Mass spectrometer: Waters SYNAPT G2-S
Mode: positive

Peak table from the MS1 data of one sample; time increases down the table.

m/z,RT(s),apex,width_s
533.220,761,3.7e2,84
264.844,761,3.7e2,89
164.107,761,3.6e2,163
258.140,761,3.4e2,40
605.299,761,3.4e2,31
167.118,761,3.2e2,176
551.321,761,2.8e2,28
126.085,761,2.0e2,33
122.097,766,1.7e3,233
233.078,766,1.0e3,232
109.076,766,8.6e2,144
685.192,766,5.8e2,28
421.148,766,5.6e2,40
761.574,766,5.5e2,20
359.201,766,3.6e2,33
178.134,766,3.5e2,61
430.388,766,3.4e2,80
219.107,766,3.3e2,44
166.134,766,3.0e2,28
705.503,766,2.7e2,44
192.114,766,2.5e2,28
207.111,769,7.1e2,60
808.401,769,4.7e2,23
259.152,769,4.6e2,65
166.108,769,4.0e2,69
336.128,769,3.0e2,28
556.859,769,2.5e2,155
207.097,769,2.0e2,44
375.214,773,1.4e3,232
289.153,773,6.2e2,40
149.083,773,6.0e2,65
262.181,773,4.6e2,31
393.298,773,4.4e2,56
280.097,773,4.0e2,249
250.177,773,4.0e2,20
705.422,773,3.7e2,23
165.048,773,3.0e2,56
701.406,777,1.9e3,12
377.121,777,6.3e2,76
190.108,777,2.6e2,33
